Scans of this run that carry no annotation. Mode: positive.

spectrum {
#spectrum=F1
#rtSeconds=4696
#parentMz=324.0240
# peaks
161.1885(7)
169.1367(6)
179.0241(10)
180.0796(15)
208.2277(8)
209.1007(9)
224.2167(5)
238.9807(5)
250.2772(6)
262.8063(9)
264.0671(78)
265.0703(100)
265.9465(30)
268.1692(7)
278.2434(8)
279.1311(7)
281.2631(12)
283.1053(9)
294.3064(9)
305.3634(40)
306.2350(90)
307.2312(49)
}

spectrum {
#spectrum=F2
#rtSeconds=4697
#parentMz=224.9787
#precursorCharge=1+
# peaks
106.9957(5)
110.1313(6)
125.0746(7)
127.0814(4)
137.1045(5)
138.0203(4)
147.0225(5)
149.1810(4)
151.1250(7)
153.0994(7)
161.1154(8)
164.0985(5)
165.1322(11)
179.1778(31)
181.2233(5)
182.1694(13)
183.1246(15)
184.0243(16)
189.1378(5)
197.1431(15)
207.2463(100)
208.2214(15)
}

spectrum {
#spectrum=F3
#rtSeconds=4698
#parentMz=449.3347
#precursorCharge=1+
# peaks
99.0863(24)
141.0721(43)
142.1115(25)
179.0113(6)
267.2274(9)
289.1929(15)
290.2446(39)
291.1853(57)
308.3085(11)
309.3073(24)
315.3745(7)
319.3872(6)
336.3226(7)
365.2232(7)
387.3287(9)
388.4319(6)
389.2632(26)
391.3877(17)
392.2341(14)
431.3878(100)
432.2753(23)
433.3687(12)
}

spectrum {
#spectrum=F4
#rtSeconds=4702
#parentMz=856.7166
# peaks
183.9933(100)
574.6336(4)
600.0290(5)
771.4764(4)
796.8039(10)
797.7166(24)
798.9193(5)
813.4390(6)
838.6841(16)
839.8737(5)
}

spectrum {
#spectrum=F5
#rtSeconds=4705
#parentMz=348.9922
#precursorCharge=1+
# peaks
194.9946(7)
209.1537(8)
233.0850(6)
235.2391(8)
237.2345(6)
247.2977(6)
251.2027(12)
261.2866(16)
267.0965(7)
268.0529(5)
273.3053(9)
282.7583(6)
289.2924(15)
290.2189(7)
291.1708(24)
303.3029(8)
305.1586(10)
306.2223(9)
307.2765(18)
330.2717(16)
331.2121(100)
332.3971(17)
}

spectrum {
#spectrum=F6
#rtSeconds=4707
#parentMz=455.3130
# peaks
151.1484(9)
185.1495(11)
193.0635(10)
251.1663(8)
267.1885(10)
315.2137(11)
323.1355(13)
329.1052(17)
341.3833(9)
371.2140(9)
373.0722(15)
380.4669(8)
395.2563(32)
396.3335(13)
397.2547(18)
398.2270(9)
413.3481(10)
414.3656(12)
436.3299(12)
437.4446(100)
438.4499(29)
447.4086(8)
}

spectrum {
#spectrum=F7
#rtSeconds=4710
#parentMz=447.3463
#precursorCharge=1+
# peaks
85.0530(21)
99.0434(19)
141.0339(72)
148.8889(6)
289.0826(100)
307.1308(31)
}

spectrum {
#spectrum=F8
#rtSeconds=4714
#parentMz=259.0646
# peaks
100.0937(13)
149.1626(8)
156.9578(43)
160.0791(8)
175.1113(11)
176.7917(22)
183.0263(8)
185.1566(25)
185.9943(10)
199.1175(56)
200.0286(9)
201.1865(28)
203.1038(14)
205.0504(8)
213.0911(32)
217.1494(97)
224.1981(14)
227.0525(9)
231.2445(15)
232.1277(10)
241.2221(100)
243.0588(8)
}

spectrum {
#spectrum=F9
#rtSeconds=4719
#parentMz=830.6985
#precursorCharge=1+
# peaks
184.0634(100)
689.7942(17)
771.0761(7)
812.8018(16)
}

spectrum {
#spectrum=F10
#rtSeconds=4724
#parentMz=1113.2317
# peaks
419.4499(18)
549.6296(18)
572.9609(26)
762.4570(23)
792.8618(18)
806.4902(26)
830.0428(31)
881.8511(32)
949.1168(23)
956.5590(22)
1027.4962(20)
1028.5996(49)
1031.1750(26)
1052.8666(18)
1054.0251(46)
1070.2189(18)
1075.7723(33)
1077.3175(25)
1078.3448(19)
1083.7194(21)
1095.0234(65)
1096.2488(100)
}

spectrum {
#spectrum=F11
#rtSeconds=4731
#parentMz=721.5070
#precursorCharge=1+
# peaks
184.0667(69)
267.2635(15)
378.3377(13)
421.1836(15)
479.4565(17)
483.6901(13)
494.6581(14)
580.5983(15)
611.3792(23)
636.2311(21)
637.2879(24)
643.8534(16)
660.8946(16)
661.6340(60)
663.2023(46)
679.7735(36)
680.6603(13)
685.6888(14)
694.5194(14)
703.6861(100)
704.5106(24)
705.5780(23)
}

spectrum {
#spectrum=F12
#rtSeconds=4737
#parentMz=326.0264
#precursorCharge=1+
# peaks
252.2267(5)
265.2029(6)
266.0071(100)
267.0330(58)
268.1890(14)
284.0715(4)
290.3298(6)
308.1309(54)
309.3666(22)
}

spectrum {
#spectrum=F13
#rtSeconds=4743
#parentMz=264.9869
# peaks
221.9929(7)
222.9770(100)
223.9782(76)
224.9790(25)
247.2422(9)
264.9871(84)
}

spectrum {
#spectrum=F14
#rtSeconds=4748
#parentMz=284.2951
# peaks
179.2145(5)
224.2048(10)
225.1377(6)
242.2410(5)
248.2980(6)
266.1780(39)
267.2138(100)
268.1054(6)
}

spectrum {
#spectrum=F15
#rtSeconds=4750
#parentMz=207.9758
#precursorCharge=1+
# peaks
98.0961(1)
134.9315(1)
144.0551(1)
148.1118(1)
151.1236(1)
166.0864(3)
166.9813(1)
190.1603(2)
193.9384(1)
207.9762(100)
}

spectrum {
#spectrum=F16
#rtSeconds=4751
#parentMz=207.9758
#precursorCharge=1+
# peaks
115.9478(61)
137.1501(16)
140.1338(8)
149.0928(11)
150.9716(40)
152.0816(7)
161.1215(7)
163.1100(21)
165.0520(9)
166.0807(70)
172.9179(15)
180.1132(89)
190.2258(100)
191.1059(43)
}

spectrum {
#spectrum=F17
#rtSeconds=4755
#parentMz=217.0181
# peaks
59.0159(13)
98.0039(4)
111.0365(15)
115.0658(8)
119.0308(6)
129.0658(8)
130.0186(10)
147.1517(8)
155.0782(74)
157.1044(100)
157.9549(17)
159.1225(15)
161.1566(6)
172.0637(6)
173.0521(96)
175.1599(9)
189.1752(4)
199.1414(88)
200.1186(12)
}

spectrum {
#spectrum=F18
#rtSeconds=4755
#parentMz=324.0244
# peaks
222.9767(20)
264.0031(42)
264.9871(100)
265.9893(4)
}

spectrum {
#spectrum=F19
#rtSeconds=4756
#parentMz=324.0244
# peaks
123.0482(5)
163.9791(6)
170.0803(5)
179.0994(7)
180.0393(8)
196.1751(5)
210.1550(6)
246.2638(6)
262.2358(5)
263.2964(7)
264.0065(82)
264.9966(100)
266.1403(31)
268.2751(5)
278.3377(5)
281.2805(9)
282.1542(15)
288.2436(5)
289.2025(8)
306.2409(78)
307.2495(25)
307.9909(9)
}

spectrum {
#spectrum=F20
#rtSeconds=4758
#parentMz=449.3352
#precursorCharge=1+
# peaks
84.9677(12)
99.1030(10)
141.1667(36)
142.0344(29)
143.1224(8)
239.1417(6)
288.9392(10)
290.0501(33)
291.1953(42)
308.2417(7)
309.3555(13)
335.0429(6)
365.2199(6)
367.1345(8)
389.2384(23)
390.2871(7)
391.2113(14)
403.3405(8)
413.4324(16)
431.4611(100)
432.3814(23)
433.2239(7)
}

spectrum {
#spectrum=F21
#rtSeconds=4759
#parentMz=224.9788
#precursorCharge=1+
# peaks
109.0651(6)
111.1183(5)
112.9904(5)
123.0296(6)
139.0222(5)
141.0788(4)
163.0674(5)
164.0861(8)
165.1904(18)
167.1221(6)
168.1550(6)
179.1576(28)
180.0413(4)
182.1273(14)
183.0942(14)
183.9232(13)
189.1901(11)
196.1247(4)
197.2415(6)
207.1738(100)
208.2015(21)
}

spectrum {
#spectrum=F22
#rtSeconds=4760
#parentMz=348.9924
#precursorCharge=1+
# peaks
99.9239(39)
103.9543(40)
104.8975(35)
109.1010(52)
146.9699(36)
182.0461(40)
186.1303(35)
200.7916(41)
252.1210(37)
288.9822(100)
321.2793(47)
331.2335(48)
}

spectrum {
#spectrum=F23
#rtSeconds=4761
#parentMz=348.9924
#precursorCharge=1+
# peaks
81.0903(5)
179.1568(6)
187.0865(6)
193.2007(7)
217.1835(6)
233.1985(6)
236.1979(10)
237.1978(5)
241.2462(7)
249.2543(5)
272.9475(5)
278.3395(5)
287.2974(7)
289.1638(14)
291.2552(14)
292.3384(10)
293.2893(10)
305.3759(9)
307.1851(14)
313.0388(7)
331.3760(100)
332.2821(11)
}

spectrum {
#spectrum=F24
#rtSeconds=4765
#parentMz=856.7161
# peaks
183.9944(100)
599.5406(8)
600.5844(11)
771.3848(8)
796.7200(16)
797.8308(18)
798.9338(7)
838.9955(8)
}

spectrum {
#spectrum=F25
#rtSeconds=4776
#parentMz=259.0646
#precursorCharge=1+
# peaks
118.0009(5)
133.0992(7)
134.9931(10)
141.0125(5)
147.1101(6)
156.9688(23)
160.1238(10)
163.2119(7)
177.0594(5)
181.0765(9)
189.1288(9)
195.1752(15)
199.0975(31)
201.0611(11)
203.1954(14)
217.1338(45)
217.9524(16)
223.2029(10)
231.1054(7)
239.0111(5)
241.0989(100)
242.2091(43)
}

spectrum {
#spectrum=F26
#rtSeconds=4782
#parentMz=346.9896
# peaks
95.1137(10)
137.0765(11)
149.1956(6)
162.9939(7)
177.2149(8)
180.2032(7)
183.1681(8)
193.1971(8)
203.1449(11)
205.1859(9)
217.1822(8)
220.9266(8)
259.2542(15)
261.9786(6)
287.1429(8)
288.3583(17)
289.0734(17)
305.1180(13)
311.1781(10)
329.2780(100)
330.2842(23)
345.2358(10)
}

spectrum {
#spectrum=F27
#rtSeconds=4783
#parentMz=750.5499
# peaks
184.0267(4)
361.2463(20)
364.2238(100)
366.3947(5)
387.3198(48)
390.2501(60)
392.3061(14)
479.4413(5)
507.6047(6)
609.6235(18)
626.7208(8)
636.2917(4)
652.1760(4)
665.6298(9)
690.9296(6)
693.1064(13)
707.5865(34)
714.7919(5)
715.7402(8)
732.4514(40)
733.6165(15)
}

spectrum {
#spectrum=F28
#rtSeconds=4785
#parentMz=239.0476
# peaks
133.0612(7)
177.1451(4)
178.1394(5)
179.0062(100)
181.0785(9)
182.1752(6)
193.1496(6)
196.0415(14)
197.0025(55)
221.2254(44)
222.2240(12)
}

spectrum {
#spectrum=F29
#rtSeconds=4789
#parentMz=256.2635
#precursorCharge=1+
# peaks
102.0888(3)
137.1838(1)
171.1665(2)
172.1604(1)
178.0347(1)
179.9682(4)
180.9592(2)
183.1916(2)
184.0017(2)
194.2283(1)
196.0696(8)
197.0895(3)
198.1532(2)
200.9572(2)
213.1247(4)
214.1638(3)
220.1656(2)
221.2753(5)
222.1154(1)
238.2010(14)
239.1022(18)
256.2601(100)
}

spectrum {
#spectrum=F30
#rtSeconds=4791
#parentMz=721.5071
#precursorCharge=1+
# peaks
184.0312(58)
420.1180(12)
547.9995(17)
586.9139(18)
587.5394(12)
597.7476(25)
601.8028(15)
605.1623(20)
636.1613(12)
637.0071(14)
639.1552(14)
644.2672(11)
660.5657(19)
661.2924(100)
662.1571(29)
663.4179(19)
664.4001(14)
702.9828(13)
703.7304(54)
704.6711(45)
705.5861(35)
712.6049(12)
}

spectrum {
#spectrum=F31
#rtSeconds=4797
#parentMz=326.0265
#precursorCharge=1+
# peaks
183.1670(7)
238.2971(5)
251.1430(4)
266.0252(100)
267.0309(50)
268.1365(9)
284.2785(5)
290.3139(7)
308.2636(47)
309.2440(19)
}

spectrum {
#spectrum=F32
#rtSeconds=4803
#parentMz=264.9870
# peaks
221.9927(6)
222.9770(100)
223.9782(72)
224.9790(22)
247.2426(8)
264.9872(81)
}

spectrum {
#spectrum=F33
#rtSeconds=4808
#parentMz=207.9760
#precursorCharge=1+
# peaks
94.9505(1)
144.0500(1)
148.1132(1)
151.1217(2)
166.0865(4)
189.7727(1)
190.1189(1)
190.1584(2)
207.9761(100)
}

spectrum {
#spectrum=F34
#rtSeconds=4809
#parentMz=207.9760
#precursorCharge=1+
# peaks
116.0476(22)
121.9541(9)
123.0957(45)
124.0664(24)
128.0372(8)
133.0690(10)
148.0526(14)
151.1284(27)
152.1321(8)
162.9966(25)
164.0651(34)
165.0110(14)
166.1683(37)
167.0894(27)
179.1606(28)
180.1120(34)
190.1726(100)
191.0410(74)
191.8919(14)
}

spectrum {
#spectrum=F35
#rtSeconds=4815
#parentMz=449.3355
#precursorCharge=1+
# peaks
85.0977(9)
141.1618(27)
142.0798(25)
143.0823(10)
289.2001(14)
290.1697(49)
291.1860(48)
308.2218(18)
309.2088(14)
337.0623(8)
365.1033(8)
389.1587(24)
390.2004(15)
391.1900(25)
392.2193(8)
405.3931(10)
407.3058(10)
413.3046(12)
421.4258(8)
431.2874(100)
432.3008(28)
433.0791(11)
}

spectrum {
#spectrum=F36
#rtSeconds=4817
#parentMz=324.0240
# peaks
139.0303(4)
167.0463(4)
179.1754(5)
180.0338(7)
198.2289(5)
223.1750(6)
239.0209(5)
246.0199(4)
251.2297(6)
264.0990(70)
265.0155(100)
266.1463(25)
267.1996(12)
268.1168(5)
277.2602(5)
282.0919(8)
283.2962(8)
289.2753(6)
296.1322(6)
305.3338(25)
306.3161(80)
307.2657(25)
}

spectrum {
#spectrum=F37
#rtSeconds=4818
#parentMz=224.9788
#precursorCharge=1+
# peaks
111.1231(8)
123.0326(6)
151.1322(11)
165.0674(16)
168.1577(9)
169.1521(5)
179.1027(14)
182.1741(6)
183.1684(5)
183.9626(8)
197.1311(7)
207.1772(100)
208.0949(15)
}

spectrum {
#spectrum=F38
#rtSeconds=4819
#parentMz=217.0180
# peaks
111.1515(6)
129.0340(9)
134.9175(10)
140.0752(8)
155.0298(79)
157.0607(76)
157.9097(25)
159.0515(5)
163.1681(4)
171.1196(5)
173.1113(66)
175.0933(10)
180.9969(4)
189.1117(11)
199.1397(100)
200.1287(10)
}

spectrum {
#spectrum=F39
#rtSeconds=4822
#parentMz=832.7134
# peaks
183.9508(100)
184.8778(6)
355.0285(16)
575.6694(5)
577.2554(5)
691.9535(6)
772.2562(6)
773.4216(19)
774.5552(6)
775.4046(6)
814.7133(12)
815.6944(15)
}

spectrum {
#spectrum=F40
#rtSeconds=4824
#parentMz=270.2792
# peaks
97.0857(4)
122.1630(6)
123.1471(12)
130.0446(5)
136.0898(7)
137.0471(6)
138.1027(7)
147.0104(5)
152.0875(5)
156.9477(8)
168.0949(8)
180.1936(5)
182.2209(8)
185.0668(4)
195.0892(8)
208.2184(4)
210.2409(34)
211.0139(27)
223.1781(5)
229.2828(19)
252.2000(100)
253.2064(82)
}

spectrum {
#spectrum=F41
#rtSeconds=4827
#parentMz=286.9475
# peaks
104.9920(100)
177.0675(28)
204.9570(4)
}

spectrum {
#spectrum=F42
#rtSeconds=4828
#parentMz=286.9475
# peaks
104.9470(100)
121.0464(7)
162.1675(12)
177.1421(29)
181.0365(8)
185.1577(9)
205.0483(21)
206.1730(8)
213.2055(11)
221.8404(9)
225.0670(17)
227.0848(36)
228.0230(10)
228.7942(7)
231.2945(19)
243.2169(7)
244.0659(14)
245.1083(18)
251.2480(10)
268.2738(15)
269.2569(69)
270.2970(27)
}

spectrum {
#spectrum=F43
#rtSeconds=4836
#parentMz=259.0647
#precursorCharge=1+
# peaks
121.0933(13)
134.9803(11)
157.0049(16)
161.1069(8)
164.9870(7)
171.8740(9)
173.9689(11)
175.0428(29)
176.0265(8)
177.0620(43)
199.0008(29)
201.1680(32)
203.1207(28)
213.1338(7)
215.1782(10)
216.9578(48)
223.1898(32)
224.0959(22)
230.7925(14)
232.1881(17)
241.1445(100)
242.1642(67)
}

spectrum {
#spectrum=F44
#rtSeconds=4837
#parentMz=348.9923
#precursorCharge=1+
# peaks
109.1012(47)
137.8942(38)
186.9146(41)
221.2283(38)
287.2948(37)
288.9814(100)
313.6805(31)
331.2445(39)
}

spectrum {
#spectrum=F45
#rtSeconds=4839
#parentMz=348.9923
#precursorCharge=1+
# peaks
83.1035(4)
94.9523(5)
133.1445(7)
137.9985(6)
167.0159(4)
179.1391(16)
181.1415(10)
191.0502(6)
195.1754(4)
221.0816(4)
247.2158(12)
251.2189(8)
261.1620(11)
267.1203(12)
289.2141(33)
303.2867(12)
305.2099(4)
307.2994(7)
313.3470(12)
330.2181(6)
331.2217(100)
332.3370(18)
}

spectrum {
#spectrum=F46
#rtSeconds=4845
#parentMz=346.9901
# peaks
133.0974(11)
177.1357(6)
179.0257(6)
193.2265(6)
217.2576(6)
223.1174(10)
229.0876(7)
232.0774(7)
237.0999(7)
251.1740(6)
265.0753(13)
273.2864(8)
284.0374(6)
287.1582(17)
289.0593(21)
303.2561(21)
305.1646(13)
305.9645(8)
328.2298(7)
329.2911(100)
330.1473(12)
345.3990(11)
}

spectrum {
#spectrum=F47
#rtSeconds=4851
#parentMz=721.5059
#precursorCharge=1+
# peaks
184.0398(69)
269.1918(17)
311.3271(14)
377.3221(24)
533.6245(16)
575.6155(28)
608.3076(16)
631.4583(14)
636.5303(21)
637.4433(38)
639.3303(23)
645.6578(19)
661.0284(67)
661.6746(49)
662.8275(22)
663.9705(28)
675.7083(36)
685.6871(33)
702.9338(44)
703.8386(100)
704.7934(68)
705.5781(17)
}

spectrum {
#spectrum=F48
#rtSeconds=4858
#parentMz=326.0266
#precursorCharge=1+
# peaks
240.9656(5)
252.1736(5)
265.0356(4)
265.9934(100)
266.9146(44)
268.0544(9)
281.3271(4)
284.3328(14)
307.2805(5)
308.1891(42)
309.1329(20)
}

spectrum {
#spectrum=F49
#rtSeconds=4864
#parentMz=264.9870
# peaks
221.9929(5)
222.9770(100)
223.9782(69)
224.9790(22)
247.2422(8)
264.9872(80)
}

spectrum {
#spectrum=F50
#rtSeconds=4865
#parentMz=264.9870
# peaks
95.0600(5)
109.0381(5)
111.0624(4)
123.0400(4)
135.1075(6)
137.1219(4)
139.0680(6)
149.1457(12)
151.1488(5)
163.0945(5)
177.1324(6)
205.1401(7)
207.1247(5)
247.1991(100)
}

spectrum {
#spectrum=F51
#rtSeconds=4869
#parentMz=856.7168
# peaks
183.9716(100)
573.4532(4)
599.6819(6)
600.6595(11)
626.6223(4)
796.7083(13)
797.8508(38)
798.9354(6)
838.5041(16)
839.2094(9)
}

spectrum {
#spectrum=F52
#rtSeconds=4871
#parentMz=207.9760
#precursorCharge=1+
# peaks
98.0963(1)
148.1138(1)
151.1230(2)
166.0857(4)
190.1237(2)
190.1592(1)
207.9761(100)
}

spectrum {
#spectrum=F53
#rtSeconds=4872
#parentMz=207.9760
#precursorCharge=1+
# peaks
98.8763(8)
112.0881(5)
116.1418(24)
122.0855(11)
124.0532(14)
126.1308(16)
133.1769(11)
147.9902(28)
148.9955(17)
152.0958(6)
153.1754(4)
162.9618(10)
164.1574(16)
166.1925(42)
166.9455(26)
172.1005(9)
173.0901(21)
181.2194(9)
190.1656(100)
191.1247(25)
195.0755(9)
}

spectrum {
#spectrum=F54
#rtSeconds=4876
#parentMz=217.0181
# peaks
59.0914(29)
111.0275(8)
123.1223(7)
138.8958(5)
140.0596(10)
143.0877(8)
147.1095(7)
155.0441(87)
157.0333(56)
157.9104(12)
159.0138(11)
160.9584(10)
163.0292(10)
173.0819(85)
175.1245(12)
183.0148(4)
199.1605(100)
200.0374(5)
}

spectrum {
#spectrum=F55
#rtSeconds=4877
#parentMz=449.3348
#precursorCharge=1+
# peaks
85.0440(15)
99.0650(17)
142.1028(28)
149.0458(8)
236.2216(8)
277.2064(7)
289.2162(20)
290.1602(55)
291.2178(49)
307.2641(10)
308.2160(8)
309.2534(18)
366.9337(10)
389.2762(30)
390.3935(9)
391.1239(28)
403.3318(7)
405.3549(13)
417.2557(8)
431.3639(100)
432.4068(23)
433.1370(12)
}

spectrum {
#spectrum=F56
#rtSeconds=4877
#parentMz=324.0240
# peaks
222.9768(41)
264.0031(40)
264.9871(100)
265.9897(5)
}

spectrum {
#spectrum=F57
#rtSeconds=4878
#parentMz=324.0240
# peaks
160.9249(5)
180.0089(13)
195.8367(5)
210.2148(5)
238.1121(5)
239.0839(12)
246.1309(5)
250.1340(5)
254.0152(5)
263.9524(84)
264.9602(100)
266.0454(37)
267.1883(11)
278.2633(12)
280.2045(17)
282.0664(11)
289.3010(12)
296.2794(8)
305.3252(27)
306.2629(86)
307.2227(27)
307.9068(5)
}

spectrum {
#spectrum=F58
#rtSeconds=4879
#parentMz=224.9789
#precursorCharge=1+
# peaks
109.1249(6)
123.0890(6)
133.0190(4)
139.1331(5)
149.0294(5)
151.0799(5)
154.9785(7)
164.0274(5)
165.0752(15)
168.1244(9)
169.0588(4)
179.0573(18)
179.9919(4)
182.1861(19)
183.0891(14)
184.0181(15)
189.1108(5)
193.1096(9)
197.1152(6)
207.0775(100)
208.1892(21)
}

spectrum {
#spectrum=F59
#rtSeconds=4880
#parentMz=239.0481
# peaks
116.9678(25)
117.9712(10)
138.0003(59)
156.0107(6)
162.0003(29)
179.0268(100)
180.0110(6)
180.9950(42)
182.1538(12)
195.0362(8)
196.0392(34)
197.0407(75)
221.2019(5)
222.1848(6)
}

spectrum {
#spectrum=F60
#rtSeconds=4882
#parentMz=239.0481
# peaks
132.9990(8)
177.1195(6)
178.9581(100)
182.1909(7)
193.1873(6)
195.0508(5)
196.0394(13)
197.0045(45)
221.1494(50)
222.1687(17)
}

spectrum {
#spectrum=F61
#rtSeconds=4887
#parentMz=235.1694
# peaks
151.0752(5)
175.0909(13)
177.0387(8)
179.1363(23)
189.2113(10)
193.0323(100)
217.1498(56)
}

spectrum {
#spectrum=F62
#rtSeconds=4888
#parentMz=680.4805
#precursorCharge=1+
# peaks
414.2263(7)
440.6723(7)
497.4373(6)
550.6706(6)
566.5283(6)
568.3384(10)
595.1898(8)
598.5176(10)
612.4677(7)
619.7140(6)
620.4430(8)
621.3568(16)
622.5569(14)
623.2754(6)
624.4312(36)
637.5398(7)
644.7119(11)
650.5069(6)
657.7862(7)
661.7224(9)
662.5366(100)
663.5284(29)
}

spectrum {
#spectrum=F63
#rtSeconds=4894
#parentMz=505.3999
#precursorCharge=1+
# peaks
266.1826(5)
297.2509(5)
311.2006(5)
341.2538(4)
373.3144(4)
388.2054(5)
411.4583(5)
417.4184(10)
428.3763(6)
431.4169(5)
443.5301(5)
445.2327(32)
446.2480(5)
447.2700(17)
459.3585(8)
469.3943(5)
487.4812(100)
488.5237(14)
497.1392(37)
}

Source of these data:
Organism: Homo sapiens
Instrument: LTQ Orbitrap Velos
Study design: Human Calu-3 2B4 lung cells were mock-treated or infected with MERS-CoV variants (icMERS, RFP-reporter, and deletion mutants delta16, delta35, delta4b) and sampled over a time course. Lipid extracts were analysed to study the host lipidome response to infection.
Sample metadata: method: lipidomics, positive mode; time: 7 hours; material: Calu-3 2B4 cells; treatment: MERS-CoV delta35 mutant infection
Title: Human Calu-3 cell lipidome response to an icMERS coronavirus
